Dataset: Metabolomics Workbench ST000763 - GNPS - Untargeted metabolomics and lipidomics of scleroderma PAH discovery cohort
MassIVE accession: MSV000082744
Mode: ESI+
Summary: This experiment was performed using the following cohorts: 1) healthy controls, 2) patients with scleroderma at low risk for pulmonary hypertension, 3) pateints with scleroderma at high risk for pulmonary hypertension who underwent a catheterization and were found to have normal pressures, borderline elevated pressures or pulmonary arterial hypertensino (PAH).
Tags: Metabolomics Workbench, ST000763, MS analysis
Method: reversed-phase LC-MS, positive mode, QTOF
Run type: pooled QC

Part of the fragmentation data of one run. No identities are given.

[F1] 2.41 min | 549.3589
104.1077/1.97,
105.1096/1.42,
119.0852/12.54,
120.0889/5.14,
133.0652/4.24,
134.0676/1.55,
236.1518/1.31,
263.1268/2.72,
264.1336/2.88,
280.1248/1.93,
307.1263/1.68,
308.1221/1.87,
397.1970/2.00,
398.2057/6.56,
411.1826/1.57,
412.1857/3.69,
433.1537/2.10,
434.1629/2.78,
489.2867/8.33,
490.2917/25.20,
532.2762/64.45,
549.3612/100.00

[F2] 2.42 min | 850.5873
104.1068/0.87,
465.2357/14.47,
487.2806/11.13,
544.5959/0.59,
546.3524/55.81,
547.3668/0.71,
562.3224/0.64,
568.3301/5.72,
791.4608/0.67,
850.5869/100.00

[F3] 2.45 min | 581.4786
59.0642/5.52,
100.1159/2.29,
337.0210/7.13,
341.3043/11.01,
369.3493/11.68,
370.3551/25.93,
393.0871/5.42,
440.3397/2.47,
459.2129/2.42,
460.2209/7.63,
461.2908/4.45,
464.3211/4.06,
469.1143/2.86,
482.3231/39.32,
521.2682/10.75,
521.3014/2.37,
523.3671/2.37,
525.1800/21.80,
563.4588/2.35,
563.4729/2.80,
564.4761/2.69,
581.4835/100.00

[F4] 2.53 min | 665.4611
83.0878/1.37,
100.1128/17.10,
184.0715/3.16,
185.0752/0.94,
317.1274/0.51,
321.2091/0.57,
446.1627/2.08,
447.1605/2.58,
532.2869/0.77,
581.2303/2.69,
582.2349/0.99,
605.4070/0.59,
605.4764/1.05,
637.2926/1.48,
637.3102/2.40,
638.3084/4.07,
648.4497/0.73,
654.3237/1.18,
659.2849/1.59,
665.4586/100.00

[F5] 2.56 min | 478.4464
88.0766/3.01,
88.1131/68.26,
100.1186/1.38,
269.1244/2.26,
338.2117/3.37,
351.2272/3.43,
395.1844/0.91,
395.2166/3.64,
418.1851/7.03,
418.2068/3.75,
432.3806/2.86,
443.3602/5.65,
460.1846/3.93,
460.3187/1.97,
478.4470/100.00

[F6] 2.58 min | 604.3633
74.0988/14.33,
119.0833/3.09,
133.0655/1.72,
263.1176/0.69,
263.1322/0.72,
300.1237/0.77,
321.2171/0.99,
322.2109/0.79,
397.2001/1.99,
411.1825/0.79,
440.1706/1.74,
487.2790/1.22,
531.2714/13.78,
546.3525/4.27,
604.3639/100.00

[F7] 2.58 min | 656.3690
394.0912/1.23,
395.0930/1.05,
526.1840/4.05,
527.1870/7.57,
581.2417/1.21,
582.2478/9.16,
583.2490/31.98,
637.3029/2.09,
638.3091/4.61,
639.3116/100.00

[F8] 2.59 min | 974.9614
581.2419/12.41,
582.2519/1.57,
583.2537/1.33,
637.3057/100.00,
638.3065/11.39,
639.3108/6.96,
640.3143/4.84,
641.3156/1.78,
654.3276/21.26,
655.3358/1.49,
655.3533/1.12,
656.3292/1.80,
657.1736/1.02,
657.3368/1.82,
659.2877/74.76,
660.2924/2.29,
966.4421/4.16,
974.9575/83.30

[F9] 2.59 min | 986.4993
581.2380/13.46,
637.3054/100.00,
638.3062/2.85,
654.3290/22.36,
659.2875/2.59,
659.3093/1.56,
660.2964/2.60,
675.2711/3.29,
682.3635/99.61,
683.3502/1.16,
986.4939/40.62

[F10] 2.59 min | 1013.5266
100.1133/2.50,
376.3178/1.99,
377.3213/1.73,
581.2405/11.16,
637.3055/93.31,
638.3087/3.17,
654.3267/23.38,
655.3282/1.23,
659.2879/1.61,
736.4104/100.00,
737.4141/1.91,
893.2437/1.01,
893.2703/1.48,
974.4191/1.62,
974.9302/17.07,
975.4221/1.20,
1013.5175/45.83

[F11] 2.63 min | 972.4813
525.1813/2.25,
581.2434/16.75,
637.3053/100.00,
638.3143/3.91,
654.3329/39.94,
655.3406/1.12,
972.4825/28.96

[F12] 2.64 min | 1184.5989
119.0855/2.63,
263.1288/1.42,
307.1191/1.70,
397.2010/5.84,
411.1790/3.12,
531.2749/100.00,
548.3019/9.66,
581.2445/1.24,
637.3057/13.67,
654.3315/5.17,
1184.6006/47.14

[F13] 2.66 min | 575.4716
279.2304/8.03,
291.2321/3.14,
319.2519/2.39,
389.3403/5.47,
403.3572/6.71,
405.3457/3.03,
407.3322/2.02,
433.3191/2.61,
433.3661/3.13,
461.3588/7.98,
463.3462/2.70,
473.3801/3.27,
475.3760/5.96,
515.3342/3.04,
521.4275/1.85,
531.2645/1.93,
531.2823/1.54,
539.4422/9.43,
543.3982/1.56,
557.3145/3.95,
557.4575/44.65,
575.4697/100.00

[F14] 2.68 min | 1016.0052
100.1107/2.70,
519.4100/15.37,
519.4238/3.07,
659.2799/65.19,
659.3074/45.00,
736.3727/7.32,
736.4139/100.00,
737.3845/10.98,
737.4229/10.98,
954.2029/12.49,
954.3032/12.49,
956.1964/12.51,
985.3535/8.47,
1015.9929/14.32,
1016.0146/81.64

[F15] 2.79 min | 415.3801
59.0666/6.83,
71.0903/1.07,
88.1099/5.79,
88.1171/2.98,
100.1093/2.54,
102.1299/13.75,
103.1359/3.87,
104.0701/1.30,
119.0865/100.00,
129.0541/2.89,
135.0791/10.22,
161.1262/8.06,
245.2256/3.98,
273.2591/6.30,
281.1380/6.39,
281.2505/4.26,
295.1932/41.78

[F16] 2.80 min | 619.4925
88.0765/0.89,
88.1134/5.06,
89.1168/0.94,
119.0858/0.51,
339.2505/10.11,
531.2681/0.56,
532.2748/2.93,
619.4911/100.00

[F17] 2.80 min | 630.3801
83.0868/2.03,
100.1133/27.98,
119.0861/18.71,
133.0655/4.72,
235.1497/1.66,
243.1005/0.99,
263.1266/8.18,
307.1188/3.45,
397.2017/14.00,
411.1805/5.95,
531.2750/87.99,
630.3792/100.00

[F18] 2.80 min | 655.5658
59.0630/7.26,
337.0231/1.53,
525.1811/2.66,
526.1862/7.08,
581.2433/5.40,
582.2451/32.54,
638.3077/100.00,
655.5591/62.45

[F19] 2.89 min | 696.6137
59.0609/0.52,
100.1128/12.22,
184.0714/0.70,
281.2486/1.66,
299.2595/0.75,
309.2801/1.07,
317.2671/2.67,
356.2151/0.68,
579.5091/0.71,
579.5318/1.05,
581.5417/3.52,
597.3273/1.11,
597.5098/0.79,
636.4611/6.96,
637.3027/0.97,
696.6119/100.00

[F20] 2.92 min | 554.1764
73.0484/1.73,
207.0313/8.64,
223.0633/24.51,
266.9991/18.49,
281.0500/21.67,
297.0828/6.23,
341.0196/3.43,
355.0708/71.44,
371.1024/100.00,
420.1821/1.40,
429.0873/1.96,
445.1136/1.83,
519.1393/4.81,
537.1487/9.14,
537.4302/1.39,
554.1739/34.77

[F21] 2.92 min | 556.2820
159.0788/15.94,
207.0317/7.76,
223.0633/19.91,
224.0641/6.02,
225.0622/13.22,
231.0791/5.62,
266.9969/11.09,
268.9983/14.33,
281.0502/10.46,
282.0518/6.12,
283.0501/13.87,
355.0703/23.45,
356.0728/16.21,
357.0677/64.40,
371.0996/30.25,
372.1025/22.86,
373.0996/100.00,
483.1942/8.23,
521.1398/9.58,
539.1461/15.27,
539.2539/94.04,
556.2762/17.94

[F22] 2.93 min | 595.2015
59.0625/20.35,
147.1148/2.64,
279.2446/1.21,
281.2399/1.83,
391.3570/3.59,
392.3684/7.20,
447.3452/3.07,
524.4410/4.16,
524.4781/2.50,
533.0380/1.68,
535.3787/2.52,
541.4601/2.54,
542.4411/3.38,
542.4724/2.54,
551.2767/1.71,
559.4803/3.44,
560.4728/32.40,
560.5057/1.72,
577.4843/9.17,
578.4702/5.25,
578.4958/15.55,
595.2034/100.00

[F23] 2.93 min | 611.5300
59.0608/1.49,
141.0187/3.03,
151.0762/32.95,
152.0779/12.16,
175.0737/5.10,
194.0705/1.45,
328.1180/2.05,
417.3752/25.02,
418.3761/100.00,
442.3759/10.12,
483.3759/17.58,
514.3959/2.20,
524.3731/1.48,
540.4607/1.50,
551.3572/2.47,
558.3915/43.69,
576.4653/6.87,
576.4913/3.49,
593.4697/3.15,
594.4140/16.63,
594.5010/1.77,
611.5349/12.56

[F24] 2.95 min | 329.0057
62.9709/2.10,
80.9742/3.83,
88.1128/1.86,
98.9851/100.00,
100.1132/2.72,
102.0888/2.96,
165.0426/1.88,
174.9926/42.50,
176.9877/26.93,
181.0843/1.97,
228.1293/3.10,
251.0030/21.85,
252.9979/36.52,
255.1290/2.81,
256.1789/1.88,
269.1868/2.89,
270.1465/3.86,
284.1764/2.47,
284.3000/21.40,
312.1585/6.48,
312.3029/3.63,
329.0068/69.58

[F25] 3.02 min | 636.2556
55.0556/16.44,
59.0627/17.84,
59.0691/8.52,
88.0783/6.93,
100.1110/71.01,
101.1100/7.43,
120.0865/4.05,
184.0677/32.57,
356.2267/66.22,
554.2729/100.00,
592.3036/26.96,
618.4391/45.94

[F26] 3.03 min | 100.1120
53.0413/2.89,
55.0574/100.00,
58.0681/1.91,
83.0872/76.03,
100.1139/73.19

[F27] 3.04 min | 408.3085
149.0238/100.00,
164.1020/8.68,
165.0126/14.54,
166.0251/13.10,
167.0305/10.55,
195.1201/31.52,
221.1742/42.19,
236.1574/7.81,
250.1746/49.76,
261.1514/9.58,
266.1708/17.08,
294.1630/5.81,
307.2511/14.10,
309.1583/8.94,
325.1913/9.16,
350.1910/6.34,
362.2994/12.90,
373.3147/8.18,
391.2867/66.55,
391.3201/10.05,
391.3494/20.35,
406.2975/9.39

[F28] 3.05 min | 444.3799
55.0559/4.96,
59.0624/39.55,
83.0876/6.70,
100.1130/69.65,
199.0714/4.32,
277.2139/3.40,
299.1608/5.12,
309.2076/13.65,
310.2162/36.16,
315.1803/9.33,
323.2278/22.40,
324.2301/100.00,
345.3522/2.85,
363.3652/9.93,
381.3757/25.54,
384.2506/27.21,
391.3662/3.84,
399.2521/35.19,
409.3765/14.98,
427.3142/14.56,
427.3664/5.28,
427.3789/4.22

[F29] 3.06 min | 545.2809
119.0834/8.25,
183.0433/14.29,
229.0023/26.34,
277.1423/5.60,
295.2264/12.02,
321.2388/28.97,
379.1095/9.68,
381.2733/6.48,
397.1957/15.17,
425.1974/4.91,
435.1694/83.41,
441.2084/4.57,
462.2663/4.01,
485.1028/7.30,
485.2131/4.11,
485.2746/4.11,
485.3591/4.11,
487.2216/4.12,
527.4179/12.61,
527.4931/8.56,
543.6729/4.83,
545.2827/100.00

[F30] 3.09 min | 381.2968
59.0630/0.77,
100.1105/0.80,
101.1029/0.80,
127.0837/0.68,
175.1454/0.53,
195.1308/1.68,
196.1228/0.56,
213.1321/0.88,
222.1549/0.60,
240.1405/0.93,
260.9525/0.65,
280.1279/5.02,
280.1525/0.50,
282.1501/1.01,
298.1342/1.73,
321.2101/1.79,
323.2032/0.54,
323.2273/11.37,
339.1962/2.58,
340.2009/1.11,
364.3078/0.76,
381.2970/100.00

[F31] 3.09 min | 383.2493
323.2261/100.00,
324.2289/1.89,
325.2862/1.08,
341.2354/1.84,
383.2541/36.79

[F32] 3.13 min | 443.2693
309.2100/39.26,
323.2260/100.00,
341.2375/1.75,
383.2450/24.72,
443.2656/47.95

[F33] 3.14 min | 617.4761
246.2379/0.50,
281.2410/1.06,
282.2478/0.85,
337.2317/5.04,
339.2480/1.24,
499.1335/0.96,
499.2892/0.82,
558.1785/2.35,
582.4904/0.69,
599.4441/0.79,
600.5146/1.52,
617.4706/100.00

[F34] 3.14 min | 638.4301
59.0628/14.31,
184.0726/0.68,
307.1111/0.86,
363.1692/2.25,
419.2361/3.00,
526.1951/1.44,
553.2500/0.59,
582.2527/4.02,
585.4838/1.37,
593.3571/6.12,
621.2904/1.82,
621.3159/5.97,
638.4233/100.00

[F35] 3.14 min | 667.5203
309.2100/17.55,
323.2255/20.42,
383.2469/4.13,
607.4964/20.32,
665.3909/0.54,
667.5192/100.00

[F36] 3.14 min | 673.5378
315.2287/1.12,
329.2426/100.00,
367.2823/17.70,
389.2630/6.50,
613.5067/5.11,
673.5352/66.16

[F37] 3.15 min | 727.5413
309.2098/11.77,
323.2260/8.11,
383.2483/5.93,
443.2685/18.26,
607.4963/11.43,
667.5188/100.00,
727.5405/10.65

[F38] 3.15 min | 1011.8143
309.2103/4.12,
383.2456/2.10,
401.2550/1.51,
635.4916/2.97,
653.5021/2.57,
667.5183/80.47,
727.5383/13.00,
1011.8105/100.00

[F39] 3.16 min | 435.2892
59.0676/2.75,
84.0823/2.37,
109.0035/4.89,
123.1209/1.76,
127.0174/7.48,
161.1325/1.51,
165.0317/12.54,
183.0376/4.30,
253.2560/2.53,
336.1903/1.46,
352.2040/2.98,
362.1963/1.51,
367.2881/6.09,
373.2888/8.44,
375.1961/3.85,
400.3290/7.04,
417.3408/2.43,
417.3697/8.63,
417.3927/4.06,
418.2724/4.87,
418.3448/5.69,
435.2890/100.00

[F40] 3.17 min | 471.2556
85.1016/0.84,
100.1147/2.15,
127.0160/1.86,
309.2402/0.87,
310.2505/0.87,
323.2202/2.90,
325.1291/1.19,
327.2903/8.74,
328.2922/39.89,
394.2522/1.64,
411.2762/1.00,
411.2983/1.00,
411.3521/0.67,
413.2698/3.19,
418.3764/2.29,
436.2912/27.32,
436.3681/0.69,
436.3884/2.41,
454.2995/8.84,
454.3939/2.46,
469.7358/0.71,
471.2541/100.00

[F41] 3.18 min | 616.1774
281.2487/1.20,
317.2659/0.65,
496.1876/1.22,
498.1661/0.53,
539.2702/1.02,
557.1621/11.43,
599.5167/1.23,
616.1789/100.00

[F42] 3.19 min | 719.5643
184.0740/6.36,
329.2417/4.08,
375.2707/2.05,
413.2664/13.26,
599.4362/0.65,
659.2978/7.47,
659.4204/2.72,
675.4711/5.50,
677.3020/2.75,
719.5603/100.00

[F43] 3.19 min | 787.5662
184.0742/2.55,
309.2084/13.40,
383.2489/6.71,
401.2571/3.64,
443.2629/100.00,
443.3464/1.70,
443.3648/1.99,
503.2013/3.30,
635.4885/3.82,
653.5001/10.00,
667.5215/10.24,
727.3494/2.91,
727.4701/2.34,
727.5370/27.37,
787.5629/96.34

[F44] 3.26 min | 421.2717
57.0735/1.68,
88.1150/1.44,
95.0856/1.34,
113.0004/19.20,
143.1495/1.69,
169.0259/81.74,
198.9602/1.73,
253.2444/1.63,
257.0025/5.99,
300.9891/2.90,
301.0120/1.41,
320.1893/1.83,
321.1383/1.83,
326.0466/3.35,
338.9666/6.92,
339.2022/2.61,
361.1939/1.41,
379.2039/1.63,
386.3384/2.42,
403.3613/2.33,
404.1424/1.63,
421.2727/100.00

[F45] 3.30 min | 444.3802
57.0777/1.08,
59.0627/40.84,
88.1119/1.19,
100.1118/2.97,
185.1266/0.88,
299.1608/2.19,
310.2043/0.90,
310.2200/2.35,
315.1848/0.97,
323.2296/2.95,
324.2275/6.30,
361.2081/0.78,
363.3618/2.28,
381.3748/3.84,
384.2515/1.37,
384.2773/2.01,
399.2495/11.85,
409.3683/3.94,
427.2627/1.06,
427.3062/5.79,
427.3730/2.61,
444.3809/100.00

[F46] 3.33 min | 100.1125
53.0416/5.34,
55.0578/100.00,
83.0878/78.91,
100.1146/73.97

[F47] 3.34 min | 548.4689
119.0853/25.68,
133.0659/4.94,
135.0824/1.74,
243.1017/2.78,
251.1997/11.74,
263.1266/6.67,
277.1146/2.16,
279.2325/8.33,
307.1168/1.93,
397.1960/11.13,
411.1760/5.86,
419.3031/1.40,
419.3290/1.80,
433.3268/1.42,
465.2431/1.68,
488.3116/2.01,
489.2368/1.72,
495.4166/4.84,
513.4236/2.87,
531.2742/100.00,
531.4379/31.37,
548.4674/36.47

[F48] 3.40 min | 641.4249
59.0599/1.09,
59.0702/1.31,
100.1093/1.42,
111.1027/1.19,
203.1410/1.61,
219.1735/100.00,
361.2223/2.42,
413.2629/2.88,
581.1754/2.05,
581.2597/13.66,
582.3918/2.05,
583.3969/2.05,
583.4175/2.64,
624.4070/8.84,
624.5587/1.42,
641.4304/85.11

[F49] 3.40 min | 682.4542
59.0630/4.40,
119.0854/12.08,
133.0638/6.08,
184.0653/3.38,
237.1643/9.11,
307.1177/9.33,
353.1891/9.91,
441.1888/6.29,
525.2056/3.81,
531.2747/17.14,
545.2585/12.70,
581.2563/9.62,
581.2812/5.21,
581.3022/2.40,
608.2552/9.43,
622.4583/3.32,
637.3398/100.00,
637.3849/5.46,
665.3414/55.13,
665.4167/3.43,
682.4490/72.39

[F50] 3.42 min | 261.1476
54.9917/10.73,
98.9764/100.00,
99.9826/35.25,
101.1183/4.60,
140.0051/18.93,
141.0051/29.85,
141.0480/7.24,
152.1077/5.64,
158.9961/24.01,
159.0317/30.73,
159.0746/9.61,
160.0011/7.71,
160.0385/24.36,
174.1089/8.04,
178.0992/6.10,
200.9578/4.32,
200.9738/4.32,
201.0178/10.80,
201.0648/18.21,
201.1179/4.32,
216.1609/4.48,
244.1143/7.14

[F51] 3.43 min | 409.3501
71.0877/2.50,
84.0800/1.85,
88.1171/1.26,
113.1368/3.15,
149.0236/46.02,
150.0276/23.50,
167.0332/7.01,
168.0411/6.26,
172.1182/1.41,
179.1037/1.44,
195.1200/3.01,
239.1506/1.67,
262.1592/1.31,
279.1617/5.40,
280.1564/4.22,
280.1779/2.48,
310.1979/1.90,
349.2314/2.27,
349.2425/3.20,
373.3559/2.08,
392.2867/57.47,
409.3530/100.00

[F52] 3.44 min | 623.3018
59.0627/8.07,
100.1156/1.88,
101.1084/1.08,
545.3723/1.25,
560.4541/0.85,
560.4641/2.11,
563.1421/2.54,
563.2074/1.70,
563.2327/1.27,
578.4728/1.72,
588.4789/0.87,
623.3038/100.00

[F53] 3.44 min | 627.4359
59.0668/4.60,
97.0791/2.12,
100.1132/2.15,
175.1310/1.90,
413.2678/4.37,
505.1780/4.83,
564.5105/8.94,
565.2424/3.41,
567.2120/2.56,
567.3096/0.85,
567.3634/0.85,
567.3970/2.56,
585.2205/1.73,
610.3909/3.54,
627.4427/100.00

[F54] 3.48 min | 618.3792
88.0777/1.54,
88.1133/19.71,
119.0861/0.97,
133.0627/0.91,
397.1983/1.09,
506.1937/0.81,
531.2750/5.26,
558.2109/0.70,
559.1522/0.80,
559.1904/0.52,
577.2025/0.84,
618.3777/100.00

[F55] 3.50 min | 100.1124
53.0418/4.08,
55.0576/100.00,
58.0687/1.63,
83.0873/78.27,
100.1145/73.10

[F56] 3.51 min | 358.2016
88.1100/4.23,
91.0502/2.37,
100.1156/2.64,
149.0160/2.28,
152.0669/2.11,
165.0730/1.60,
167.0867/1.81,
196.9095/2.62,
214.9541/4.79,
228.0935/3.05,
229.0418/7.53,
247.0507/1.71,
256.9644/30.05,
274.9708/2.06,
279.9207/1.56,
313.1466/2.48,
313.1616/1.65,
323.2992/2.24,
341.0946/100.00,
341.1786/4.60,
341.2073/2.87,
358.2011/31.27

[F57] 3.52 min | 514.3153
100.1139/13.71,
109.1047/1.06,
119.0831/4.26,
119.0925/2.91,
135.1145/0.89,
149.1306/1.24,
151.1471/1.25,
193.1937/1.06,
281.1429/2.13,
317.3195/4.53,
335.3218/1.60,
335.3358/5.98,
353.3387/7.98,
415.2071/5.18,
415.2343/1.04,
427.2673/1.05,
433.3939/1.59,
443.3985/1.07,
479.3859/3.62,
497.3097/1.70,
497.4183/1.13,
514.3198/100.00

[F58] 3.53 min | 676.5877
83.0870/1.32,
88.0756/0.97,
100.1123/17.72,
184.0689/1.80,
184.0792/1.46,
243.2173/0.97,
279.2276/2.22,
378.3466/0.97,
435.3486/1.04,
498.1772/2.50,
557.1550/1.96,
557.1712/3.57,
557.2044/1.47,
559.4590/1.27,
577.4579/1.99,
577.4801/1.49,
613.4100/1.23,
616.1776/58.54,
616.4311/7.92,
640.4217/1.26,
659.3931/1.28,
676.5887/100.00

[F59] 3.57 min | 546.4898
100.1125/62.21,
141.0190/2.74,
184.0686/2.26,
409.4127/4.11,
428.3651/3.25,
429.3637/10.14,
446.3831/2.54,
447.2762/4.10,
447.3818/2.34,
459.3138/6.53,
486.3167/1.83,
487.2762/7.14,
487.2940/4.08,
504.2278/2.49,
511.4015/4.39,
512.3262/5.33,
512.3503/6.27,
528.4464/3.19,
529.3821/6.59,
529.4137/2.55,
529.4346/6.70,
546.4954/100.00

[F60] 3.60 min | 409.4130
58.0754/2.71,
59.0660/3.55,
71.0880/2.72,
88.1132/3.03,
100.1134/18.60,
113.1304/5.15,
149.0232/97.90,
149.0441/3.94,
150.0269/52.83,
167.0289/4.35,
167.0373/10.39,
168.0389/14.56,
238.1477/2.85,
262.1500/4.48,
279.1625/3.85,
280.1680/4.63,
310.1850/3.25,
322.1874/3.73,
367.2047/7.96,
391.3588/2.74,
392.2897/100.00,
392.3604/3.66

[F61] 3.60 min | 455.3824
59.0652/17.64,
84.0836/2.33,
88.1155/2.69,
163.1501/1.63,
302.1436/3.32,
337.2510/2.84,
372.2607/2.46,
395.3828/5.06,
413.2521/4.99,
413.2705/3.88,
414.2697/100.00,
438.3447/1.33

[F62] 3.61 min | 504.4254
59.0611/3.16,
74.1027/1.63,
88.0754/5.55,
88.1100/1.48,
88.1175/3.26,
100.1152/3.48,
102.1220/2.55,
133.0648/9.37,
145.1072/2.28,
159.1191/1.59,
164.0849/2.43,
165.0907/6.49,
187.1489/2.59,
323.2260/2.27,
337.2220/9.28,
353.2157/6.53,
428.3636/100.00,
444.3059/2.66,
446.3811/51.56,
469.3417/1.37,
469.3586/4.10,
487.2658/6.97

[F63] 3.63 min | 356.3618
59.0637/100.00,
74.0940/2.67,
88.1121/15.53,
100.1135/14.18,
161.0967/1.31,
173.1332/4.08,
213.1251/6.04,
227.1288/10.91,
249.1801/9.79,
253.1370/9.87,
255.1322/4.95,
275.2507/1.72,
296.1393/3.56,
296.2899/10.68,
297.1506/12.48,
298.3025/8.93,
322.2216/3.71,
338.2285/11.41,
339.2060/7.62,
339.2912/1.90,
339.3297/30.47,
356.3640/79.30
